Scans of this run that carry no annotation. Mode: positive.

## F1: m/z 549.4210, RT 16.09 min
477.238 | 47; 476.306 | 45; 413.223 | 50
384.312 | 130; 383.321 | 435; 377.272 | 173
356.292 | 319; 355.292 | 1000; 298.358 | 111
298.336 | 138; 282.276 | 53; 209.120 | 43
201.156 | 67; 155.148 | 540; 147.074 | 46
137.136 | 90; 127.115 | 407; 111.045 | 43
109.103 | 99; 97.105 | 43; 95.089 | 887
86.111 | 62; 85.104 | 406; 81.073 | 84
79.049 | 47; 71.088 | 148; 67.045 | 78
65.036 | 113

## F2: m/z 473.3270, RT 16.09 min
473.328 | 521; 335.181 | 30; 281.133 | 13
269.122 | 46; 268.131 | 51; 267.122 | 89
213.073 | 11; 203.066 | 11; 202.065 | 349
201.069 | 73; 201.054 | 27; 200.066 | 1000
199.059 | 56; 186.048 | 13; 185.042 | 16
158.016 | 13; 150.014 | 26; 149.006 | 13
145.010 | 16; 135.121 | 13; 134.001 | 114
132.992 | 44; 132.003 | 354; 130.995 | 77

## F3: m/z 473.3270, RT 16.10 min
473.327 | 492; 337.190 | 12; 336.187 | 11
335.182 | 41; 281.135 | 18; 270.125 | 17
269.114 | 22; 268.128 | 36; 267.121 | 98
215.070 | 19; 214.081 | 12; 213.073 | 18
203.068 | 16; 202.065 | 375; 201.067 | 129
200.066 | 1000; 199.060 | 74; 185.044 | 25
152.012 | 23; 150.013 | 35; 135.121 | 14
134.002 | 92; 132.998 | 47; 132.003 | 358
130.994 | 58

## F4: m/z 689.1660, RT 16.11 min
689.242 | 7; 689.168 | 1000

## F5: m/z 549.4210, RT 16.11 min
549.424 | 312; 460.254 | 156; 452.391 | 292
443.090 | 144; 430.736 | 160; 383.317 | 696
378.278 | 176; 377.285 | 276; 362.925 | 288
355.289 | 668; 334.167 | 144; 299.352 | 272
298.351 | 1000; 289.229 | 148; 288.155 | 132
271.251 | 148; 271.142 | 152; 270.247 | 196
172.035 | 140; 169.006 | 248; 155.148 | 460
137.136 | 296; 109.100 | 452; 95.087 | 600
88.022 | 180; 85.101 | 316; 81.075 | 748
71.083 | 196

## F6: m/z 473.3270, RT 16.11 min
473.329 | 496; 337.185 | 12; 335.186 | 27
269.124 | 47; 268.126 | 47; 267.121 | 120
202.064 | 359; 201.065 | 102; 200.066 | 1000
199.057 | 88; 185.047 | 22; 152.010 | 29
150.013 | 22; 149.006 | 13; 134.001 | 123
132.996 | 22; 132.002 | 267; 130.996 | 37
69.071 | 11

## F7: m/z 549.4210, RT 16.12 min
543.791 | 168; 537.330 | 207; 463.071 | 212
451.326 | 223; 444.260 | 163; 438.092 | 207
401.287 | 277; 384.328 | 1000; 383.315 | 386
377.264 | 446; 355.292 | 761; 303.189 | 212
301.116 | 190; 298.347 | 978; 297.252 | 201
296.355 | 212; 289.220 | 168; 263.042 | 179
242.032 | 315; 197.078 | 163; 155.145 | 609
128.126 | 185; 127.111 | 261; 109.103 | 668
95.089 | 837; 81.076 | 755; 79.063 | 158
79.051 | 353

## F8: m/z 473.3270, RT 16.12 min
473.328 | 528; 337.190 | 12; 335.183 | 29
269.120 | 39; 268.129 | 39; 267.123 | 109
213.075 | 17; 203.067 | 10; 202.065 | 370
201.065 | 128; 200.067 | 1000; 199.058 | 95
187.048 | 12; 185.041 | 17; 169.008 | 13
150.015 | 26; 135.118 | 21; 134.001 | 102
132.998 | 46; 132.002 | 364; 130.993 | 56

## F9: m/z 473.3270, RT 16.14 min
473.328 | 535; 335.183 | 40; 270.114 | 10
269.125 | 45; 268.125 | 20; 267.124 | 76
213.076 | 27; 203.069 | 33; 202.064 | 354
201.066 | 93; 200.067 | 1000; 199.058 | 65
186.051 | 11; 152.013 | 22; 150.014 | 31
145.013 | 10; 134.001 | 103; 132.993 | 30
132.003 | 360; 130.995 | 53

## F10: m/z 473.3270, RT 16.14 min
473.329 | 482; 430.100 | 12; 337.188 | 15
335.187 | 41; 269.121 | 46; 268.126 | 45
267.122 | 81; 203.072 | 24; 202.065 | 374
201.067 | 125; 200.067 | 1000; 199.058 | 59
174.132 | 22; 150.013 | 20; 145.012 | 12
135.119 | 26; 135.011 | 13; 134.000 | 108
133.006 | 15; 132.991 | 29; 132.002 | 393
130.996 | 72; 121.107 | 14

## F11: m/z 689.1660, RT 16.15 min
689.331 | 6; 689.170 | 1000

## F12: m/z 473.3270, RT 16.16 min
473.329 | 507; 337.177 | 11; 336.186 | 10
335.183 | 43; 270.130 | 10; 269.120 | 46
268.127 | 31; 267.122 | 90; 225.076 | 11
214.076 | 21; 213.078 | 25; 203.069 | 28
202.065 | 322; 201.069 | 96; 200.067 | 1000
199.059 | 90; 185.041 | 13; 152.012 | 14
150.013 | 12; 149.006 | 13; 134.001 | 100
132.994 | 31; 132.003 | 306; 130.996 | 41
69.073 | 17

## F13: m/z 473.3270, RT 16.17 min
473.329 | 459; 371.233 | 14; 337.194 | 26
335.182 | 29; 281.137 | 21; 270.130 | 30
269.123 | 43; 268.123 | 30; 267.127 | 86
255.126 | 12; 213.076 | 37; 203.070 | 12
202.064 | 417; 201.065 | 101; 200.067 | 1000
199.057 | 100; 185.041 | 17; 152.015 | 21
150.011 | 44; 149.006 | 17; 145.007 | 14
134.003 | 94; 132.992 | 36; 132.003 | 261
130.994 | 66; 121.103 | 13; 107.092 | 12
69.072 | 13

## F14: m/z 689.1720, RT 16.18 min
689.169 | 1000; 224.066 | 6

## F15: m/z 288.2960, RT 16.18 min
288.299 | 363; 285.146 | 29; 275.170 | 33
270.284 | 176; 250.979 | 53; 249.004 | 35
232.177 | 38; 196.081 | 34; 194.972 | 68
189.057 | 42; 153.861 | 42; 151.068 | 30
150.077 | 32; 136.056 | 32; 134.102 | 29
132.983 | 33; 119.085 | 30; 115.063 | 29
113.989 | 33; 107.990 | 51; 106.088 | 482
103.102 | 28; 88.079 | 1000; 86.063 | 28
85.111 | 53; 72.083 | 29; 71.095 | 37
70.067 | 148

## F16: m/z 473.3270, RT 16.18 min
473.328 | 512; 458.811 | 23; 337.179 | 12
335.191 | 24; 306.139 | 15; 281.141 | 17
270.125 | 15; 269.118 | 34; 268.132 | 52
267.120 | 81; 255.107 | 16; 214.078 | 14
213.073 | 27; 203.084 | 12; 203.069 | 23
202.064 | 320; 201.065 | 171; 200.067 | 1000
199.059 | 66; 185.044 | 14; 161.112 | 11
152.015 | 11; 150.011 | 24; 145.013 | 12
134.002 | 92; 132.998 | 19; 132.003 | 365
130.993 | 61

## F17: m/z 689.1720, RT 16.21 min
689.168 | 1000; 650.366 | 7; 648.370 | 25
645.440 | 7; 634.336 | 18; 633.340 | 6
632.321 | 7; 631.346 | 7; 618.450 | 7
616.298 | 6; 595.389 | 6; 584.841 | 5
198.044 | 6; 124.091 | 7

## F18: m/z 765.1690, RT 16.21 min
765.168 | 1000; 236.156 | 7; 135.015 | 7

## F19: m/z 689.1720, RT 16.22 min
689.170 | 1000; 681.391 | 5; 678.939 | 7
677.472 | 10; 677.337 | 10; 675.930 | 6
650.368 | 9; 649.378 | 18; 648.838 | 6
648.366 | 43; 634.334 | 14; 633.345 | 16
632.340 | 54; 612.322 | 6; 548.884 | 7
494.265 | 10; 472.311 | 8; 407.101 | 5
403.303 | 5; 373.180 | 5; 360.168 | 6
209.036 | 6; 175.118 | 11; 135.050 | 6
121.061 | 6; 84.085 | 8

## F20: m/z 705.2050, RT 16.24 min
705.200 | 1000; 304.273 | 6; 191.186 | 6
190.163 | 5; 174.134 | 6

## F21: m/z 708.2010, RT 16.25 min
708.199 | 1000; 706.616 | 32; 706.219 | 28
706.197 | 14; 706.171 | 13; 695.619 | 12
639.026 | 24; 532.370 | 12; 530.388 | 12
530.362 | 25; 494.293 | 23; 482.286 | 14
475.325 | 91; 474.318 | 326; 418.254 | 169
408.305 | 13; 368.383 | 24; 368.262 | 13
362.205 | 22; 306.128 | 15; 305.791 | 30
241.146 | 12; 228.134 | 19; 218.044 | 28
187.088 | 13; 174.138 | 13; 116.054 | 27
91.056 | 15

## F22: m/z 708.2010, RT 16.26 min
708.200 | 1000; 706.194 | 23; 673.504 | 11
586.448 | 37; 530.386 | 41; 494.285 | 15
479.057 | 12; 475.339 | 18; 475.318 | 40
474.320 | 194; 419.261 | 21; 418.259 | 128
362.195 | 40; 278.099 | 13; 227.208 | 11
200.074 | 16; 197.029 | 11; 124.090 | 42
107.088 | 11

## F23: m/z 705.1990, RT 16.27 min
705.200 | 1000

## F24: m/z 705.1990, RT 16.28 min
705.496 | 6; 705.199 | 1000

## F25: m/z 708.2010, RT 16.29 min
708.198 | 1000; 706.222 | 21; 706.174 | 11
676.738 | 12; 593.991 | 14; 530.390 | 45
528.280 | 18; 491.363 | 19; 488.817 | 11
482.287 | 14; 475.320 | 42; 474.318 | 146
448.222 | 11; 419.258 | 34; 418.253 | 30
362.190 | 36; 306.125 | 16; 286.161 | 14
280.272 | 13; 254.090 | 17; 246.169 | 10
229.924 | 11; 200.066 | 11; 174.135 | 14
124.089 | 28

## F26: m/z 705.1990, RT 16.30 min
705.300 | 7; 705.200 | 1000; 704.494 | 7

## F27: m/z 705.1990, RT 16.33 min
705.199 | 1000; 645.665 | 5; 575.397 | 7
538.409 | 6; 463.343 | 6; 439.220 | 8
388.198 | 6; 351.414 | 5; 310.160 | 10
286.170 | 6; 195.952 | 5; 144.075 | 7

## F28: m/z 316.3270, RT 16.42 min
316.327 | 472; 300.319 | 35; 299.319 | 46
298.318 | 98; 272.300 | 29; 256.266 | 23
238.107 | 27; 237.119 | 30; 199.142 | 31
190.105 | 101; 178.161 | 22; 174.094 | 33
149.076 | 32; 141.080 | 22; 135.092 | 22
124.127 | 22; 111.930 | 22; 107.095 | 22
106.090 | 646; 100.076 | 22; 89.079 | 23
88.079 | 1000; 85.104 | 48; 83.093 | 26
81.074 | 22; 73.096 | 32; 70.068 | 229
57.074 | 28

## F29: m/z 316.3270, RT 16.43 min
316.330 | 638; 302.262 | 68; 299.326 | 60
298.326 | 185; 290.171 | 41; 259.116 | 70
258.138 | 41; 252.266 | 44; 237.113 | 38
200.104 | 45; 174.103 | 44; 147.109 | 48
143.082 | 38; 132.049 | 51; 118.070 | 45
117.965 | 36; 115.966 | 70; 106.087 | 288
102.094 | 269; 88.078 | 1000; 86.067 | 79
85.107 | 51; 77.042 | 42; 71.925 | 54
71.088 | 82; 70.070 | 286; 70.061 | 37
57.073 | 52

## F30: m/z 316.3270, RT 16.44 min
316.329 | 771; 298.334 | 41; 298.307 | 68
287.151 | 36; 272.290 | 39; 236.111 | 62
228.175 | 94; 221.031 | 44; 196.082 | 53
172.092 | 30; 165.083 | 87; 158.098 | 68
146.151 | 28; 144.075 | 32; 135.087 | 32
121.909 | 43; 121.061 | 50; 107.099 | 57
107.090 | 39; 106.090 | 542; 104.073 | 31
102.093 | 286; 89.082 | 40; 88.079 | 1000
86.059 | 28; 74.038 | 28; 71.088 | 28
70.070 | 324

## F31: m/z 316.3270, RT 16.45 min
316.327 | 1000; 299.313 | 237; 283.185 | 31
282.323 | 35; 272.305 | 69; 260.797 | 30
256.265 | 33; 248.153 | 31; 236.091 | 64
225.100 | 128; 173.143 | 35; 173.090 | 33
170.100 | 35; 158.096 | 57; 134.075 | 42
124.966 | 34; 116.059 | 44; 106.090 | 865
104.954 | 42; 102.093 | 208; 89.081 | 63
88.080 | 997; 85.105 | 87; 79.055 | 30
72.092 | 33; 70.066 | 268; 69.991 | 31
64.015 | 79

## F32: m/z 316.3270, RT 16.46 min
316.325 | 636; 299.845 | 31; 299.313 | 134
298.359 | 30; 298.316 | 250; 274.164 | 54
273.314 | 41; 273.205 | 33; 260.114 | 33
232.162 | 30; 231.142 | 33; 227.216 | 47
222.105 | 31; 196.091 | 39; 189.098 | 34
182.098 | 62; 174.138 | 31; 174.122 | 31
168.091 | 35; 161.077 | 35; 149.023 | 156
106.090 | 836; 102.094 | 164; 97.105 | 39
88.080 | 1000; 85.105 | 154; 71.091 | 30
70.068 | 654

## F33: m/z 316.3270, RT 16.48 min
316.324 | 1000; 299.315 | 64; 298.309 | 69
257.119 | 27; 237.112 | 28; 213.130 | 30
185.100 | 35; 175.154 | 29; 167.096 | 35
148.066 | 43; 137.092 | 44; 117.067 | 27
111.115 | 28; 109.966 | 28; 107.092 | 101
106.089 | 796; 103.097 | 27; 92.058 | 32
91.055 | 78; 89.087 | 54; 88.079 | 532
86.063 | 28; 85.105 | 35; 85.101 | 29
85.095 | 72; 81.075 | 35; 72.093 | 61
70.071 | 152

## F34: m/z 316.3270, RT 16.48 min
316.327 | 1000; 304.215 | 31; 298.327 | 74
298.317 | 152; 298.303 | 157; 296.195 | 38
272.308 | 34; 238.145 | 31; 212.151 | 34
211.114 | 42; 206.999 | 30; 197.087 | 30
183.174 | 40; 171.099 | 34; 165.096 | 30
158.100 | 39; 153.077 | 39; 126.047 | 30
107.065 | 45; 106.090 | 814; 103.095 | 31
102.095 | 177; 88.079 | 799; 85.105 | 124
72.093 | 61; 71.087 | 45; 70.073 | 150
70.063 | 297

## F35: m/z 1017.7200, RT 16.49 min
1017.715 | 1000; 990.715 | 8; 989.718 | 16
851.523 | 17; 850.521 | 38; 849.495 | 12
711.476 | 12; 710.477 | 65; 709.475 | 178
695.478 | 15; 694.483 | 157; 693.480 | 457
682.479 | 8; 681.478 | 22; 665.485 | 14
387.257 | 17; 348.228 | 35; 347.226 | 297
329.216 | 5; 307.234 | 9; 291.235 | 10
289.224 | 6; 165.132 | 6

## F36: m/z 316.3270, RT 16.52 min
316.327 | 1000; 299.318 | 66; 298.318 | 230
273.141 | 65; 272.304 | 103; 268.130 | 38
214.120 | 42; 213.116 | 64; 198.132 | 30
153.089 | 50; 145.009 | 34; 111.082 | 32
107.096 | 71; 107.061 | 27; 106.090 | 668
103.058 | 32; 102.093 | 164; 100.083 | 83
97.102 | 32; 89.082 | 219; 88.079 | 764
86.108 | 34; 85.107 | 32; 83.088 | 34
71.095 | 40; 71.041 | 27; 70.068 | 235
57.074 | 31

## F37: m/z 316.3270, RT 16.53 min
316.326 | 1000; 299.323 | 50; 298.314 | 252
279.157 | 35; 278.134 | 29; 272.303 | 32
272.288 | 29; 263.128 | 26; 261.150 | 29
254.303 | 30; 238.254 | 46; 237.121 | 71
213.114 | 54; 198.097 | 26; 185.129 | 29
179.120 | 38; 157.092 | 27; 118.073 | 52
111.932 | 29; 107.090 | 27; 106.089 | 545
102.097 | 132; 89.082 | 56; 88.079 | 837
86.061 | 56; 85.104 | 85; 71.074 | 26
70.067 | 278

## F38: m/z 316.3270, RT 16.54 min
304.697 | 61; 299.161 | 31; 298.316 | 309
292.044 | 56; 288.164 | 38; 278.136 | 31
267.948 | 65; 255.289 | 50; 195.049 | 34
185.119 | 34; 178.094 | 32; 177.112 | 33
166.099 | 31; 159.105 | 32; 134.094 | 50
124.965 | 115; 110.027 | 32; 107.090 | 55
106.089 | 1000; 103.093 | 31; 102.095 | 135
89.084 | 95; 88.078 | 949; 85.109 | 58
72.093 | 33; 71.089 | 77; 70.068 | 401
68.054 | 57

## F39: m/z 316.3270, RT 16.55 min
316.323 | 1000; 299.320 | 62; 298.337 | 34
298.311 | 307; 278.139 | 47; 272.300 | 150
260.149 | 33; 238.119 | 39; 237.115 | 38
236.110 | 38; 215.006 | 31; 213.120 | 59
196.026 | 34; 170.104 | 30; 165.880 | 38
158.093 | 44; 134.098 | 30; 132.074 | 36
125.983 | 30; 125.013 | 33; 106.090 | 723
103.101 | 30; 102.112 | 31; 102.095 | 237
88.111 | 33; 88.078 | 874; 71.090 | 65
70.068 | 185

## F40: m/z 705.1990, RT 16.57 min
705.200 | 1000; 643.518 | 8; 615.399 | 6
284.060 | 7; 280.203 | 5; 124.094 | 7
112.078 | 7

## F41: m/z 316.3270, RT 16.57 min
316.327 | 914; 304.195 | 34; 302.139 | 26
298.319 | 31; 298.302 | 64; 296.132 | 25
254.296 | 56; 236.115 | 53; 235.151 | 53
217.112 | 34; 212.100 | 24; 192.890 | 32
173.100 | 48; 157.206 | 55; 143.080 | 23
120.086 | 43; 107.093 | 37; 106.089 | 641
103.915 | 95; 102.095 | 278; 91.058 | 25
88.079 | 1000; 85.105 | 80; 81.073 | 44
71.090 | 31; 71.070 | 53; 70.067 | 389
57.074 | 32

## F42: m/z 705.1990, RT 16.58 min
705.200 | 1000; 686.466 | 5; 599.420 | 5
521.348 | 6; 521.303 | 6; 514.304 | 5
485.287 | 8; 441.255 | 6; 356.073 | 5
340.219 | 6; 323.183 | 7; 318.023 | 7
283.049 | 6; 212.163 | 9; 211.078 | 28
198.124 | 13; 135.126 | 8

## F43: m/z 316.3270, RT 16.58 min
316.331 | 979; 302.122 | 30; 299.305 | 32
298.319 | 46; 254.293 | 50; 238.123 | 28
236.115 | 33; 230.138 | 33; 223.112 | 38
213.165 | 29; 213.119 | 72; 211.141 | 29
203.109 | 33; 198.138 | 41; 157.088 | 35
152.072 | 31; 107.095 | 75; 107.051 | 30
106.088 | 536; 102.098 | 53; 100.082 | 59
89.083 | 60; 88.079 | 1000; 86.066 | 26
85.105 | 121; 84.090 | 60; 74.066 | 30
70.069 | 210

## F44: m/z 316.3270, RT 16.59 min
316.327 | 880; 302.133 | 33; 299.318 | 103
298.315 | 271; 288.223 | 51; 284.125 | 28
272.294 | 81; 255.280 | 29; 254.291 | 28
253.147 | 30; 238.107 | 36; 213.135 | 28
202.135 | 32; 200.143 | 29; 188.096 | 97
107.094 | 52; 106.139 | 54; 106.089 | 631
102.095 | 119; 95.084 | 28; 91.055 | 26
89.082 | 50; 88.079 | 1000; 87.988 | 36
85.109 | 33; 71.092 | 58; 71.066 | 26
70.069 | 293

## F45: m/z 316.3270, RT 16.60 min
316.329 | 837; 298.323 | 257; 272.301 | 37
262.112 | 65; 255.286 | 49; 237.107 | 29
213.124 | 88; 204.145 | 30; 203.088 | 34
198.096 | 32; 184.114 | 28; 141.080 | 30
131.088 | 35; 130.157 | 47; 126.966 | 30
120.079 | 28; 106.975 | 33; 106.090 | 678
103.090 | 28; 102.095 | 398; 95.036 | 73
93.068 | 44; 91.050 | 80; 88.077 | 1000
85.100 | 29; 72.095 | 70; 71.064 | 49
70.068 | 434

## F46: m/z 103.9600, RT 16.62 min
94.061 | 109; 93.061 | 510; 92.053 | 1000
91.062 | 129; 89.044 | 119; 80.057 | 114
79.058 | 109; 78.039 | 109; 77.044 | 609
67.045 | 109; 65.041 | 450

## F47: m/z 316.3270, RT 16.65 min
316.329 | 812; 312.167 | 32; 299.311 | 62
298.319 | 186; 278.141 | 73; 261.125 | 23
254.291 | 25; 215.178 | 26; 213.117 | 63
200.135 | 49; 198.146 | 23; 176.141 | 33
115.055 | 35; 107.095 | 34; 106.089 | 265
103.095 | 24; 103.060 | 21; 102.093 | 327
91.058 | 21; 89.087 | 23; 89.081 | 27
88.079 | 1000; 85.106 | 39; 83.084 | 28
72.083 | 22; 71.089 | 101; 70.067 | 156
68.055 | 48

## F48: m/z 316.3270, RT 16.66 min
316.330 | 1000; 299.321 | 63; 299.068 | 19
298.313 | 135; 286.146 | 20; 278.148 | 51
270.826 | 31; 260.136 | 19; 254.284 | 34
251.148 | 21; 218.095 | 30; 213.118 | 29
210.122 | 21; 173.081 | 22; 150.070 | 22
148.995 | 22; 144.143 | 21; 108.108 | 19
107.093 | 33; 106.090 | 450; 102.093 | 101
89.085 | 38; 88.125 | 19; 88.079 | 745
86.060 | 33; 85.106 | 37; 71.090 | 28
70.069 | 244

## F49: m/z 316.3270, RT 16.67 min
316.326 | 908; 298.312 | 241; 278.138 | 23
272.302 | 30; 263.176 | 28; 260.162 | 30
254.288 | 66; 250.111 | 33; 214.116 | 36
213.124 | 28; 212.112 | 52; 212.100 | 24
211.099 | 33; 193.867 | 51; 182.086 | 64
149.855 | 22; 144.088 | 50; 106.089 | 459
103.105 | 25; 102.090 | 97; 91.055 | 25
89.077 | 23; 88.079 | 1000; 86.110 | 26
84.081 | 24; 71.088 | 121; 70.071 | 198
57.077 | 28

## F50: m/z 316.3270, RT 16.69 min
316.332 | 1000; 303.098 | 24; 298.319 | 199
289.231 | 20; 286.238 | 25; 278.150 | 72
272.306 | 24; 272.290 | 49; 236.111 | 32
219.188 | 26; 213.106 | 45; 211.041 | 20
182.095 | 52; 178.079 | 20; 151.096 | 20
132.087 | 20; 121.912 | 19; 107.091 | 38
106.088 | 910; 103.095 | 56; 102.094 | 86
90.979 | 58; 90.069 | 37; 89.076 | 19
88.078 | 965; 85.103 | 140; 84.086 | 39
70.069 | 290

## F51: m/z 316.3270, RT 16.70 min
316.328 | 1000; 299.318 | 122; 298.314 | 282
276.225 | 18; 272.303 | 73; 255.297 | 17
254.313 | 17; 254.289 | 32; 251.125 | 74
237.112 | 20; 213.118 | 34; 211.115 | 20
210.133 | 18; 197.106 | 67; 193.877 | 44
136.006 | 17; 132.971 | 20; 106.089 | 337
102.098 | 159; 98.099 | 32; 95.084 | 31
89.080 | 76; 89.072 | 26; 88.080 | 789
86.063 | 19; 85.105 | 39; 73.031 | 17
70.066 | 278

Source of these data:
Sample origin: Bacillus velezensis and Burkholderia glumae
Acquired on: Xevo G2 Q-Tof
Preparation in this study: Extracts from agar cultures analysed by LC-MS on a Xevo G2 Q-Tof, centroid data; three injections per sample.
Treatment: co-culture with B. glumae
Setting: co-culture zone, B. velezensis side
Title: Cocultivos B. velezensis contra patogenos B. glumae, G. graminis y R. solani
